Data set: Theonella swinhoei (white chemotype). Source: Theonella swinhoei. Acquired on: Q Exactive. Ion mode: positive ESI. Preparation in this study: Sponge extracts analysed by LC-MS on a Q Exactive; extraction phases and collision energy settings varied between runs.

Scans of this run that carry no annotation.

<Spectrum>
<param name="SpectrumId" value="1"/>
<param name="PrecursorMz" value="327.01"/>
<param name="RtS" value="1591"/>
<peak_mz>98.9846 174.9922 176.9894 217.0473 311.1898</peak_mz>
<h>1.000 0.135 0.022 0.089 0.017</h>
</Spectrum>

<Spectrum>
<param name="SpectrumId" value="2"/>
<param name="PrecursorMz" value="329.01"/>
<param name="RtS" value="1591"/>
<peak_mz>95.0859 98.9847 109.1013 171.0055 174.9921 176.9894 217.0473 231.0542 259.0109 268.2639 285.1739 293.1782 295.1918 303.1832 311.1894 313.2041 326.3790 327.3812</peak_mz>
<h>0.013 1.000 0.010 0.012 0.107 0.032 0.100 0.011 0.012 0.013 0.029 0.011 0.021 0.025 0.022 0.087 0.011 0.012</h>
</Spectrum>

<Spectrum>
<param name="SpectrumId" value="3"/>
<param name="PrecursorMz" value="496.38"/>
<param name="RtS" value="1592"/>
<peak_mz>156.0770 157.0835 184.0733 185.0770 227.2004 228.2039 231.0541 251.0236 253.1413 266.1725 269.0328 309.2033 313.2046 313.2720 363.1959 394.2998 408.2773 409.2780 410.2709 411.2704 417.2610 418.2637 478.3285 479.3346</peak_mz>
<h>0.011 0.022 0.891 0.049 1.000 0.169 0.019 0.018 0.025 0.012 0.027 0.032 0.011 0.036 0.030 0.029 0.022 0.011 0.110 0.026 0.113 0.037 0.069 0.027</h>
</Spectrum>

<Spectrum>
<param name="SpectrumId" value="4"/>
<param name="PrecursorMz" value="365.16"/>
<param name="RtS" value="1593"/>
<peak_mz>109.1018 123.1170 124.1125 135.0030 135.1169 136.0526 138.0495 156.0543 184.0894 185.0418 201.0887 202.0963 203.0233 203.0525 203.1003 227.2003 234.0863 251.0703 253.1408 292.9860 317.1536 319.1942 321.2085 325.2056 339.2199 363.1969 363.2479 365.1565</peak_mz>
<h>0.036 0.024 0.024 0.031 0.022 0.083 0.038 0.112 0.036 0.030 0.258 1.000 0.037 0.078 0.175 0.048 0.035 0.091 0.055 0.031 0.053 0.027 0.076 0.032 0.143 0.454 0.024 0.242</h>
</Spectrum>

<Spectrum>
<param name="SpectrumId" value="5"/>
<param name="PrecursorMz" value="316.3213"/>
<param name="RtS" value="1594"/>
<peak_mz>57.0707 60.0452 69.0706 70.0659 71.0863 72.0895 81.0705 83.0862 84.9604 85.1018 88.0763 89.0796 95.0859 102.0918 106.0867 107.0906 109.1016 185.0118 203.0226 221.0331 227.0587 245.0694 263.0788 298.3103 299.1896 299.3141 316.3207</peak_mz>
<h>0.132 0.015 0.014 0.062 0.109 0.008 0.013 0.009 0.017 0.071 0.224 0.010 0.014 0.010 0.586 0.021 0.009 0.023 0.042 0.012 0.010 0.040 0.018 0.036 0.021 0.009 1.000</h>
</Spectrum>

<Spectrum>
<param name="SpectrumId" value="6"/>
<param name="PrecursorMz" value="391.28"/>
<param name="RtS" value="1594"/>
<peak_mz>149.0234 150.0267 167.0338 203.0221 213.0425 225.0430 227.2005 228.2042 231.0538 249.0643 251.0220 262.1771 269.0328 281.1721 285.1742 286.0098 287.0068 299.1899 303.1551 303.1856 313.2046 313.2358 317.1995 329.1708 331.2162 356.0715 357.0696 389.2499</peak_mz>
<h>1.000 0.091 0.068 0.039 0.034 0.040 0.138 0.024 0.250 0.116 0.061 0.054 0.064 0.053 0.030 0.038 0.026 0.037 0.032 0.025 0.040 0.060 0.044 0.056 0.031 0.027 0.023 0.092</h>
</Spectrum>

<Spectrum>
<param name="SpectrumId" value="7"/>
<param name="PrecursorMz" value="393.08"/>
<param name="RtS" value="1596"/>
<peak_mz>113.0606 133.0865 149.0233 150.0267 167.0339 173.1329 227.2005 228.2047 231.0541 245.0699 249.0655 251.0232 262.1781 269.0329 281.1710 285.1743 303.1553 303.1851 309.2032 313.2051 313.2363 331.2161 353.2018 365.0621 366.2692 380.0854 391.1521 391.3008</peak_mz>
<h>0.031 0.026 1.000 0.122 0.074 0.034 0.356 0.051 0.056 0.025 0.030 0.030 0.049 0.055 0.067 0.034 0.026 0.030 0.038 0.046 0.095 0.030 0.024 0.116 0.027 0.039 0.029 0.075</h>
</Spectrum>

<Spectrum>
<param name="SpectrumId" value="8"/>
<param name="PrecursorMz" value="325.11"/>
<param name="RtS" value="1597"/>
<peak_mz>95.0858 98.9846 109.1016 113.0604 117.0915 119.0860 121.1014 133.0856 149.0234 174.9921 177.0549 177.9923 190.9848 205.9874 218.9803 227.2008 269.0338 285.1743 297.1740 299.1901 303.1850 317.1987 323.1859</peak_mz>
<h>0.027 1.000 0.021 0.032 0.013 0.015 0.013 0.014 0.087 0.182 0.013 0.044 0.017 0.019 0.014 0.016 0.018 0.021 0.014 0.014 0.015 0.016 0.014</h>
</Spectrum>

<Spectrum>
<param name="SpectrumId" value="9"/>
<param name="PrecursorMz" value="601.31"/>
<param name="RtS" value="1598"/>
<peak_mz>175.1330 227.2002 231.0542 233.1718 245.0694 266.1726 309.2024 311.2949 313.2007 316.3216 329.1716 331.2101 360.3235 371.2413 389.2509 390.2550 429.2821 447.2927 448.2966 503.3162 505.3344 506.3375 545.3687 561.3630 563.3754 564.3818 599.3035 601.3041</peak_mz>
<h>0.422 0.174 0.176 0.153 0.161 0.582 0.453 0.200 0.291 0.201 0.373 0.339 0.159 0.146 0.804 0.208 0.147 1.000 0.271 0.153 0.683 0.206 0.147 0.149 0.576 0.148 0.281 0.519</h>
</Spectrum>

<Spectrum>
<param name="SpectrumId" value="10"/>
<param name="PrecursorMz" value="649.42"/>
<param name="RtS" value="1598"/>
<peak_mz>202.0963 309.2033 310.2064 311.2093 363.1964 364.1986 463.2649 521.3079 533.3680</peak_mz>
<h>0.163 1.000 0.626 0.092 0.480 0.111 0.079 0.091 0.177</h>
</Spectrum>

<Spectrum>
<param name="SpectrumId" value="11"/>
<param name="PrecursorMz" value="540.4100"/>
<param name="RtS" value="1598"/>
<peak_mz>172.0938 211.0941 227.2005 228.2040 229.2063 253.1408 254.1440 309.2035 310.2065 313.2055 383.0867 394.2997 461.2877 462.2910 523.2422</peak_mz>
<h>0.012 0.010 1.000 0.157 0.017 0.202 0.034 0.196 0.039 0.011 0.024 0.016 0.115 0.029 0.010</h>
</Spectrum>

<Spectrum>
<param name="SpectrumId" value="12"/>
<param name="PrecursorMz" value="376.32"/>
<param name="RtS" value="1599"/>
<peak_mz>109.1017 116.9637 121.1009 135.0803 157.0856 203.0229 227.2008 231.0533 245.0692 255.2319 263.0793 285.1737 286.0092 286.1752 287.0067 288.0071 289.0055 303.1845 313.2057 314.2077 331.2166 337.2020 344.0849 358.0679 359.0652 374.1306 374.3018 376.3183</peak_mz>
<h>0.023 0.020 0.023 0.064 0.022 0.035 0.104 0.031 0.228 0.034 0.140 0.034 0.106 0.020 0.187 0.190 0.068 0.037 0.020 0.021 0.020 0.019 0.030 0.090 0.030 0.035 0.302 1.000</h>
</Spectrum>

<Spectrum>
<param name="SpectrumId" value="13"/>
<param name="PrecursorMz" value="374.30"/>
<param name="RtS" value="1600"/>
<peak_mz>135.0805 195.0838 203.0220 245.0697 254.2476 255.2308 263.0802 269.2675 269.9780 283.2622 285.0090 285.1730 286.0094 287.0066 288.0067 295.1944 300.1482 303.1833 313.2045 314.2072 331.2151 333.2480 343.0802 344.0844 356.0701 357.0652 358.1046 374.3023</peak_mz>
<h>0.222 0.204 0.086 0.211 0.069 0.127 0.107 0.127 0.069 0.114 0.333 0.257 0.518 0.474 0.083 0.074 0.107 0.250 0.463 0.098 0.260 0.075 0.420 0.087 0.134 0.107 0.259 1.000</h>
</Spectrum>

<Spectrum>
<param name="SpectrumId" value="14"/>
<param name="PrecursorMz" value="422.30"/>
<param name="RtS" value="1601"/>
<peak_mz>133.0861 135.0029 135.1171 149.0235 177.1124 195.1228 213.1848 227.2005 228.2038 231.0539 249.0642 253.1409 309.2034 310.2073 311.1856 313.2049 331.2146 341.2687 360.3237 376.2880 377.2919 392.2837 394.2992 395.3026 396.3011 412.3098 420.2794 422.2943</peak_mz>
<h>0.150 0.048 0.016 0.075 0.032 0.018 0.033 0.107 0.016 0.030 0.019 0.026 0.191 0.040 0.022 0.058 0.026 0.030 0.031 0.194 0.044 0.017 1.000 0.265 0.033 0.033 0.049 0.192</h>
</Spectrum>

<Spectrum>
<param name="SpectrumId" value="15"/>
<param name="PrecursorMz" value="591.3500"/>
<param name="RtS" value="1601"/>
<peak_mz>172.0944 175.0973 175.1330 177.1125 211.0946 231.0536 233.1747 239.0950 253.1409 254.1443 285.0095 299.0615 305.2088 309.2032 310.2058 311.1900 313.2036 319.1938 329.1707 337.2041 339.2197 353.1999 355.0704 360.3238 363.1955 489.3396 589.3927 591.3472</peak_mz>
<h>0.025 0.013 0.035 0.013 0.019 0.012 0.013 0.012 0.400 0.073 0.045 0.014 0.011 0.101 0.022 0.010 0.013 0.010 0.014 0.015 0.019 0.014 0.029 0.010 0.030 0.040 1.000 0.768</h>
</Spectrum>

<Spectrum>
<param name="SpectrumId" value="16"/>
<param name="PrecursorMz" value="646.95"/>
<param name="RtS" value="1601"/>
<peak_mz>243.0904 261.1009 309.2034 310.2065 311.2090 360.3228 363.1961 405.2254 463.2667 521.3088 522.3115 579.3506 580.3531 601.3052 602.3091 637.3927</peak_mz>
<h>0.011 0.012 1.000 0.194 0.021 0.013 0.031 0.020 0.035 0.040 0.010 0.030 0.012 0.029 0.011 0.025</h>
</Spectrum>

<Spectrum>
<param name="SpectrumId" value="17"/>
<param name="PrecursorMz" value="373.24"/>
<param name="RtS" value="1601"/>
<peak_mz>111.0444 129.0547 135.0805 195.0838 231.0539 245.0695 249.0641 255.2311 268.2631 268.9774 269.2673 283.2625 285.0094 285.1734 286.0096 287.0072 295.1924 299.0609 299.1886 300.1482 303.1836 313.2046 314.2067 331.2149 343.0805 355.0696 356.0698 358.1048</peak_mz>
<h>0.099 0.143 0.122 0.112 0.283 0.088 0.121 0.067 0.411 0.146 0.091 0.117 1.000 0.167 0.373 0.263 0.071 0.102 0.096 0.075 0.154 0.333 0.066 0.141 0.289 0.144 0.084 0.173</h>
</Spectrum>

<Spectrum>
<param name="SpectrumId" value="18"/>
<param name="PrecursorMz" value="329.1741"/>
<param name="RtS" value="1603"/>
<peak_mz>57.0707 69.0708 71.0862 81.0706 83.0861 84.0815 84.9605 85.1018 89.0604 95.0862 98.9847 109.1014 116.9949 174.9915 203.0219 217.0473 268.2623 285.1748 293.1780 295.1924 303.1833 311.1902 313.2043 327.3802 329.1694</peak_mz>
<h>0.031 0.012 0.029 0.018 0.013 0.029 0.017 0.012 0.014 0.019 1.000 0.014 0.012 0.022 0.011 0.037 0.020 0.024 0.010 0.017 0.026 0.018 0.104 0.012 0.021</h>
</Spectrum>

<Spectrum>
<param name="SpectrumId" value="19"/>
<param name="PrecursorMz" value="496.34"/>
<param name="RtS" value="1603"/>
<peak_mz>157.0842 184.0734 185.0773 203.0222 227.2005 228.2039 229.2065 251.0219 253.1403 258.1100 266.1725 269.0336 309.2031 313.2045 313.2733 381.2784 391.2537 394.2972 408.2747 409.2707 410.2712 411.2729 417.2615 418.2664 478.3291 479.3374 494.5673</peak_mz>
<h>0.024 0.487 0.036 0.010 1.000 0.172 0.015 0.017 0.021 0.010 0.022 0.022 0.040 0.019 0.017 0.012 0.011 0.023 0.015 0.011 0.085 0.016 0.080 0.021 0.038 0.017 0.011</h>
</Spectrum>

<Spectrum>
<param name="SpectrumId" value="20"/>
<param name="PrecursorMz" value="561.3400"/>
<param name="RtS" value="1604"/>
<peak_mz>172.0944 175.1324 253.1408 254.1433 309.2042 329.1722 330.1745 445.3129 461.2886 561.3389</peak_mz>
<h>0.024 0.008 0.091 0.010 0.028 0.040 0.008 0.042 0.015 1.000</h>
</Spectrum>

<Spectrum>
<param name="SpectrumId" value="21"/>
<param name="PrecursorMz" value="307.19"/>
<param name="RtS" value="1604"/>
<peak_mz>89.0601 100.9913 111.0445 113.0600 128.9860 129.0547 145.0175 146.9964 149.0233 150.0266 151.0965 157.0857 158.0890 165.0071 173.0119 177.0546 178.0577 191.0224 197.0780 209.0336 219.0179 237.0274 305.1566 305.3046</peak_mz>
<h>0.019 0.021 0.019 0.012 0.013 0.011 0.010 0.036 1.000 0.107 0.011 0.029 0.032 0.035 0.026 0.190 0.017 0.081 0.034 0.030 0.015 0.040 0.056 0.023</h>
</Spectrum>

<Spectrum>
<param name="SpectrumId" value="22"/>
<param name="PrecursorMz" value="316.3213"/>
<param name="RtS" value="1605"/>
<peak_mz>55.0551 57.0707 60.0452 69.0705 70.0659 71.0863 81.0705 83.0862 84.9603 85.1018 88.0763 95.0861 102.0917 106.0866 107.0905 109.1013 154.9421 185.0121 203.0226 221.0337 227.0588 244.0857 245.0697 263.0803 298.3107 299.1886 299.3135 316.3207</peak_mz>
<h>0.011 0.111 0.024 0.015 0.053 0.096 0.018 0.012 0.022 0.055 0.189 0.022 0.017 0.440 0.017 0.011 0.011 0.018 0.039 0.014 0.014 0.010 0.046 0.023 0.050 0.028 0.011 1.000</h>
</Spectrum>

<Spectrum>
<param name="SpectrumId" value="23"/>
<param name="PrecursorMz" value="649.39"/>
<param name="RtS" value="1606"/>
<peak_mz>309.2032 310.2065 363.1943 463.2667 521.3074 533.3635 579.3484 637.3906 649.3922</peak_mz>
<h>0.089 0.054 0.015 0.013 0.011 0.009 0.012 0.008 1.000</h>
</Spectrum>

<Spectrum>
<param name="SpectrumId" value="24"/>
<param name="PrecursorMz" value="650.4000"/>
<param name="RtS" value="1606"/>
<peak_mz>309.2033 310.2066 311.2106 313.2078 363.1955 393.2959 533.3657 549.3392 650.3956</peak_mz>
<h>0.066 0.051 0.013 0.013 0.035 0.013 0.041 0.012 1.000</h>
</Spectrum>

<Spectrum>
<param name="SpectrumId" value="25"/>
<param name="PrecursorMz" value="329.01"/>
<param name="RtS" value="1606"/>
<peak_mz>95.0861 98.9847 171.0058 174.9922 176.9892 217.0474 218.0503 259.0111 268.2632 285.1735 295.1922 303.1841 311.1902 313.2047 326.3777 327.2227 327.3808</peak_mz>
<h>0.015 1.000 0.016 0.098 0.037 0.139 0.017 0.010 0.021 0.037 0.022 0.031 0.022 0.110 0.019 0.011 0.016</h>
</Spectrum>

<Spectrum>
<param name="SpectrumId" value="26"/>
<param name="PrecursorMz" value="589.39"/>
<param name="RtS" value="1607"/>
<peak_mz>172.0942 175.0970 175.1328 177.1126 203.0226 211.0945 227.2014 228.2034 231.0540 233.1753 250.1777 253.1408 254.1446 283.2627 301.1405 309.2031 310.2071 313.2044 339.2197 353.1999 360.3242 463.2637 489.3391 507.3152 521.3094 579.3496 587.3528 589.3928</peak_mz>
<h>0.013 0.013 0.014 0.007 0.007 0.017 0.006 0.008 0.009 0.007 0.012 0.378 0.042 0.009 0.009 0.080 0.014 0.009 0.011 0.007 0.014 0.009 0.024 0.008 0.008 0.007 0.047 1.000</h>
</Spectrum>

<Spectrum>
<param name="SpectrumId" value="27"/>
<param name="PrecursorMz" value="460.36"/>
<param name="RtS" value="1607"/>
<peak_mz>133.0862 144.1020 167.0555 169.0268 172.0946 231.0537 236.1492 237.1526 249.0644 295.1943 299.1890 311.1908 313.2050 314.2081 317.1990 327.2211 329.1726 331.2151 333.2485 354.3722 357.2617 359.0283 420.3236 442.3526 443.3557 444.3604 458.3155 460.3634</peak_mz>
<h>0.044 0.070 0.029 0.034 0.057 0.077 0.860 0.095 0.037 0.036 0.079 0.043 0.194 0.041 0.053 0.037 0.034 0.100 0.034 0.037 0.043 0.257 0.028 0.577 0.189 0.033 0.133 1.000</h>
</Spectrum>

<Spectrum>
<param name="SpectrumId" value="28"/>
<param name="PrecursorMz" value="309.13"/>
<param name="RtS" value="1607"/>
<peak_mz>89.0604 95.0860 100.9914 105.0704 128.9859 131.0017 135.0439 146.9964 149.0233 150.0268 151.0282 151.0962 161.0960 165.0072 173.0120 177.0546 178.0580 183.0177 191.0227 197.0784 209.0327 219.0174 221.0333 237.0279 250.1777 293.1797 309.1308</peak_mz>
<h>0.024 0.014 0.039 0.014 0.029 0.018 0.015 0.058 1.000 0.127 0.020 0.015 0.018 0.061 0.050 0.161 0.021 0.017 0.152 0.054 0.043 0.025 0.018 0.060 0.042 0.023 0.308</h>
</Spectrum>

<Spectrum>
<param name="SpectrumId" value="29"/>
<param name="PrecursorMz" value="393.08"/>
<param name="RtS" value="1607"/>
<peak_mz>113.0608 133.0863 149.0234 150.0267 167.0342 173.1330 227.2005 228.2039 231.0540 245.0705 249.0651 251.0232 253.1421 262.1779 269.0342 281.1712 285.1753 303.1839 309.2043 313.2021 313.2366 331.2170 339.2224 353.2003 365.0629 366.2688 391.1412 391.3004</peak_mz>
<h>0.026 0.029 1.000 0.106 0.059 0.037 0.410 0.064 0.061 0.033 0.025 0.033 0.029 0.031 0.033 0.057 0.030 0.047 0.038 0.043 0.062 0.027 0.029 0.032 0.068 0.036 0.053 0.035</h>
</Spectrum>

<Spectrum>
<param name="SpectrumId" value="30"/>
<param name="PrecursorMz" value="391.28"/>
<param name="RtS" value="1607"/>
<peak_mz>149.0234 150.0267 167.0338 203.0224 213.0439 225.0432 227.2004 231.0539 247.1210 249.0639 251.0220 262.1774 269.0329 281.1719 285.0104 286.0099 287.0076 299.1886 311.1889 313.2029 313.2370 317.1994 319.1447 329.1702 331.2175 356.0705 357.0680 389.2493</peak_mz>
<h>1.000 0.095 0.070 0.028 0.029 0.038 0.115 0.198 0.030 0.092 0.046 0.039 0.048 0.039 0.031 0.046 0.045 0.044 0.034 0.044 0.051 0.039 0.027 0.045 0.035 0.053 0.044 0.066</h>
</Spectrum>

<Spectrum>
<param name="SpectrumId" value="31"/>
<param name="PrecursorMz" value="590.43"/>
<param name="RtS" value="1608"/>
<peak_mz>172.0942 175.0967 175.1331 177.1120 211.0940 231.0541 253.1409 254.1439 283.2620 309.2034 310.2059 313.2055 339.2203 353.1997 360.3221 489.3379 588.4081</peak_mz>
<h>0.062 0.031 0.072 0.030 0.053 0.017 1.000 0.136 0.016 0.200 0.044 0.029 0.034 0.041 0.032 0.050 0.037</h>
</Spectrum>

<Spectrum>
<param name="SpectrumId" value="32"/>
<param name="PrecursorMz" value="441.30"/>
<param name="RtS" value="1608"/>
<peak_mz>133.0861 135.0031 157.0837 177.1123 203.0224 213.1458 227.2002 228.2041 231.0527 253.1410 293.1778 309.2034 311.1892 313.2034 315.1564 321.2100 323.2224 329.1708 330.1746 331.2158 337.2028 339.2200 341.2363 353.1992 359.2452 394.2991 422.2937 441.3002</peak_mz>
<h>0.692 0.153 0.423 0.253 0.104 0.177 0.264 0.149 0.118 0.166 0.283 0.708 0.691 0.224 0.133 0.186 0.103 0.438 0.102 0.115 0.106 0.400 0.529 0.155 0.161 0.331 0.107 1.000</h>
</Spectrum>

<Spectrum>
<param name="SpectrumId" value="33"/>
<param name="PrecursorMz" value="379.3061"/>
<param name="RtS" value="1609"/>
<peak_mz>55.0551 57.0707 59.0501 69.0707 71.0863 73.0655 74.0973 81.0705 83.0861 84.9604 85.1018 86.1053 87.0448 89.0603 90.0637 95.0862 97.1016 99.1174 133.0861 189.0058 203.0226 227.2009 231.0533 232.0752 245.0700 263.0801 321.2103 339.2202</peak_mz>
<h>0.020 0.283 0.028 0.036 0.333 0.053 0.018 0.025 0.051 0.025 0.295 0.019 0.029 1.000 0.041 0.039 0.018 0.018 0.206 0.022 0.037 0.026 0.024 0.038 0.029 0.017 0.052 0.101</h>
</Spectrum>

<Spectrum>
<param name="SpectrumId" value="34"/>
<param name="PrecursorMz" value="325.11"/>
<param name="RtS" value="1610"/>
<peak_mz>95.0860 97.1020 98.9847 109.1013 113.0601 123.1175 149.0234 174.9921 177.9922 190.9852 205.9869 208.9952 227.2008 269.0335 285.1743 299.1891 303.1826 309.1728 317.2003</peak_mz>
<h>0.024 0.012 1.000 0.015 0.016 0.015 0.031 0.173 0.033 0.015 0.015 0.014 0.016 0.014 0.019 0.014 0.023 0.014 0.016</h>
</Spectrum>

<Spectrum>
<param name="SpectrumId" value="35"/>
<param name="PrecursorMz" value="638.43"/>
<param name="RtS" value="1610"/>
<peak_mz>233.1748 283.2629 301.1397 309.2029 310.1924 311.1897 311.2929 313.2001 329.1698 331.2089 339.2150 371.2408 389.2504 405.2233 447.2931 448.2952 463.2644 505.3346 506.3365 521.3089 561.3547 563.3771 564.3800 579.3491 621.4183 622.4199 636.3807 638.4267</peak_mz>
<h>0.243 0.344 0.164 0.318 0.180 0.189 0.155 0.249 0.240 0.305 0.221 0.138 0.625 0.216 0.694 0.159 0.321 0.597 0.147 0.272 0.126 0.381 0.138 0.237 0.366 0.124 0.545 1.000</h>
</Spectrum>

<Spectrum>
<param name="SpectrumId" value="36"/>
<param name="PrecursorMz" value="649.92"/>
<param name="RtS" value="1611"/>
<peak_mz>270.3150 309.2031 310.2068 311.2090 313.2093 363.1953 533.3686 549.3398 649.9247</peak_mz>
<h>0.167 1.000 0.724 0.137 0.100 0.222 0.182 0.091 0.676</h>
</Spectrum>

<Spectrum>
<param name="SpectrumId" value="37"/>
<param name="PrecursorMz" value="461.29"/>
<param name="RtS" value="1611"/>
<peak_mz>133.0862 144.1019 157.0840 231.0536 236.1491 237.1525 249.0647 295.1939 299.1893 309.2035 313.2040 317.2000 327.2204 329.1710 331.2146 354.3718 357.2606 359.0283 360.0284 373.2257 391.1456 417.2523 442.3524 443.3559 444.3595 459.2075 459.3559 461.2887</peak_mz>
<h>0.038 0.089 0.036 0.081 1.000 0.131 0.041 0.027 0.074 0.030 0.156 0.058 0.028 0.050 0.067 0.037 0.044 0.183 0.050 0.064 0.044 0.136 0.607 0.212 0.046 0.029 0.042 0.515</h>
</Spectrum>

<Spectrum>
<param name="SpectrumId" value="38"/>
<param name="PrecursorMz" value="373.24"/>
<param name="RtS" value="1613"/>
<peak_mz>111.0443 129.0547 195.0837 231.0537 245.0688 249.0639 255.2316 268.2631 268.9777 269.2674 269.9768 283.2624 285.0094 285.1725 286.0098 287.0069 288.0066 299.0614 299.1879 300.1489 303.1844 313.2047 331.2148 343.0811 355.0695 356.0695 357.0668 358.1040</peak_mz>
<h>0.067 0.088 0.083 0.147 0.073 0.068 0.044 0.291 0.134 0.071 0.042 0.084 1.000 0.099 0.318 0.270 0.041 0.114 0.056 0.045 0.105 0.208 0.104 0.169 0.163 0.082 0.067 0.115</h>
</Spectrum>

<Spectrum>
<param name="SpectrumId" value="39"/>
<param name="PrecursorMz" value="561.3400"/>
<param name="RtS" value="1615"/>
<peak_mz>172.0942 175.1324 253.1408 254.1441 309.2036 329.1717 339.2194 445.3135 461.2837 561.3388</peak_mz>
<h>0.022 0.005 0.087 0.018 0.024 0.037 0.012 0.042 0.010 1.000</h>
</Spectrum>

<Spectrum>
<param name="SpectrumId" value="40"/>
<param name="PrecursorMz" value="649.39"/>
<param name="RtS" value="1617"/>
<peak_mz>309.2033 310.2069 311.2081 363.1957 463.2643 521.3073 533.3630 579.3510 637.3882 647.4254 649.3922</peak_mz>
<h>0.085 0.045 0.009 0.010 0.012 0.011 0.013 0.011 0.008 0.010 1.000</h>
</Spectrum>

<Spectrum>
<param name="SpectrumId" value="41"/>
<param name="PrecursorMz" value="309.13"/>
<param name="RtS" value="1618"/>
<peak_mz>89.0603 100.9913 128.9861 135.0437 146.9966 149.0233 150.0267 151.0284 161.0961 165.0071 173.0117 177.0546 178.0578 191.0225 197.0784 209.0336 219.0175 221.0334 237.0278 250.1773 293.1776 309.1305</peak_mz>
<h>0.027 0.022 0.024 0.015 0.047 1.000 0.112 0.017 0.014 0.048 0.038 0.145 0.024 0.112 0.035 0.026 0.023 0.023 0.057 0.041 0.018 0.211</h>
</Spectrum>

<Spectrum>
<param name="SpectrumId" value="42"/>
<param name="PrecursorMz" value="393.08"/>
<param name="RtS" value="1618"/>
<peak_mz>113.0606 133.0867 143.8823 149.0233 150.0266 167.0341 173.1329 227.2004 228.2042 231.0540 247.1220 251.0233 262.1770 269.0333 281.1714 291.1256 303.1852 309.2043 313.2029 313.2360 331.2164 353.1285 353.2010 365.0623 380.0880 391.1480 391.2396 391.3016</peak_mz>
<h>0.033 0.036 0.038 1.000 0.113 0.067 0.035 0.378 0.062 0.045 0.033 0.040 0.047 0.054 0.068 0.033 0.039 0.038 0.044 0.064 0.032 0.038 0.032 0.084 0.035 0.035 0.033 0.044</h>
</Spectrum>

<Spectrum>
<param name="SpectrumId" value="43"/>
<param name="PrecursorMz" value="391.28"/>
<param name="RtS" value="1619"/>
<peak_mz>149.0234 150.0268 167.0340 173.1323 213.0435 225.0427 227.2004 231.0537 249.0642 251.0217 257.1423 262.1780 269.0323 275.1526 281.1722 285.0097 285.1736 286.0107 287.0077 291.1245 299.1888 313.2056 313.2321 317.2003 329.1705 356.0694 357.0666 389.2554</peak_mz>
<h>1.000 0.091 0.070 0.030 0.033 0.035 0.140 0.206 0.085 0.035 0.048 0.052 0.056 0.075 0.045 0.046 0.029 0.053 0.057 0.041 0.051 0.046 0.045 0.039 0.044 0.054 0.067 0.048</h>
</Spectrum>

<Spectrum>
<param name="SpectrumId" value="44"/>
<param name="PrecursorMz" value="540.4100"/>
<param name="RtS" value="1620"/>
<peak_mz>227.2004 228.2038 253.1406 309.2032 310.2061 394.2998 461.2895 538.3397</peak_mz>
<h>1.000 0.161 0.125 0.109 0.032 0.050 0.052 0.019</h>
</Spectrum>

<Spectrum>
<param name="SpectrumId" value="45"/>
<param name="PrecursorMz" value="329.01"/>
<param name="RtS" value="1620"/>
<peak_mz>95.0861 98.9847 109.1016 171.0058 174.9922 176.9890 217.0472 218.0512 257.1423 268.2633 275.1525 285.1731 293.1783 295.1918 303.1829 311.1891 313.2049 326.3793 327.3802</peak_mz>
<h>0.014 1.000 0.011 0.017 0.109 0.040 0.140 0.018 0.029 0.016 0.042 0.032 0.013 0.018 0.027 0.027 0.125 0.012 0.016</h>
</Spectrum>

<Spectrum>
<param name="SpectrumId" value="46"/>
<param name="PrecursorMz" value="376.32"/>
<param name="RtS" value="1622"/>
<peak_mz>109.1016 133.0860 135.0804 135.1166 203.0225 221.0330 227.0589 227.2005 231.0534 245.0693 246.0725 249.0641 255.2313 263.0802 275.1520 285.1736 287.0096 288.0070 303.1846 313.2042 314.2067 331.2146 333.2488 344.0846 374.1351 374.3022 374.3598 376.3176</peak_mz>
<h>0.069 0.057 0.056 0.098 0.110 0.079 0.062 0.229 0.086 0.410 0.058 0.057 0.101 0.245 0.132 0.141 0.057 0.084 0.162 0.150 0.086 0.063 0.092 0.074 0.121 0.856 0.059 1.000</h>
</Spectrum>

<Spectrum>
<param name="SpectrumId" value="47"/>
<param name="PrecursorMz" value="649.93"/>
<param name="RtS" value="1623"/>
<peak_mz>309.2035 310.2067 311.2141 363.1960 533.3671 647.4359</peak_mz>
<h>1.000 0.761 0.152 0.357 0.236 0.254</h>
</Spectrum>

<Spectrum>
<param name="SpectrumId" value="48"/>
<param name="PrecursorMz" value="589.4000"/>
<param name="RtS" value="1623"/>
<peak_mz>172.0947 175.0969 175.1331 211.0946 227.2006 231.0540 250.1781 250.2145 252.1569 253.1412 254.1445 301.1411 309.2038 310.2071 313.2053 320.2577 321.2084 329.1718 335.1888 353.1996 360.3243 463.2664 489.3405 531.2523 587.2856 587.3642 587.5521 589.3942</peak_mz>
<h>0.015 0.017 0.013 0.012 0.007 0.010 0.014 0.007 0.007 0.308 0.029 0.013 0.097 0.017 0.010 0.007 0.008 0.009 0.007 0.007 0.017 0.007 0.020 0.007 0.015 0.014 0.007 1.000</h>
</Spectrum>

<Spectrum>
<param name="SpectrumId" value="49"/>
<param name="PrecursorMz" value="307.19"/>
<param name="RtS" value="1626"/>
<peak_mz>89.0601 100.9915 111.0443 128.9862 133.0859 146.9964 149.0233 150.0266 151.0961 157.0859 158.0894 165.0068 173.0119 177.0546 178.0577 183.0175 191.0226 197.0786 209.0335 219.0175 237.0281 305.1568 305.3036</peak_mz>
<h>0.026 0.020 0.019 0.012 0.010 0.035 1.000 0.094 0.012 0.026 0.030 0.041 0.028 0.180 0.025 0.011 0.080 0.029 0.020 0.012 0.046 0.037 0.023</h>
</Spectrum>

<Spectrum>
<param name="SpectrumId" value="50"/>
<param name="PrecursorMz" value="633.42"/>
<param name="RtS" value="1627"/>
<peak_mz>177.1123 217.0470 227.1998 228.2036 231.0537 283.2624 297.2402 309.2033 309.2790 311.1896 313.2036 314.2070 329.1719 331.2147 348.2876 363.1941 389.2509 394.2988 413.2667 447.2929 448.2960 505.3293 533.3651 543.1999 563.3726 564.3766 631.3096 633.4186</peak_mz>
<h>0.007 0.014 0.010 0.007 0.007 0.007 0.009 0.052 0.007 0.007 0.027 0.007 0.122 0.015 0.007 0.007 0.014 0.016 0.009 0.009 0.008 0.012 0.008 0.007 0.007 0.009 0.016 1.000</h>
</Spectrum>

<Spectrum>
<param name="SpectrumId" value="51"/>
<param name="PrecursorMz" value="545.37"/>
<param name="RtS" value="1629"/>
<peak_mz>172.0939 177.1124 184.0736 210.1852 227.2007 231.0539 245.0694 283.2624 293.1782 309.2032 311.1887 313.2033 329.1723 329.2080 331.2145 401.1632 413.2671 419.1780 445.3153 453.1867 543.2574 545.3658</peak_mz>
<h>0.005 0.009 0.009 0.008 0.008 0.011 0.014 0.008 0.008 0.018 0.014 0.015 0.033 0.010 0.010 0.011 0.008 0.012 0.024 0.011 0.022 1.000</h>
</Spectrum>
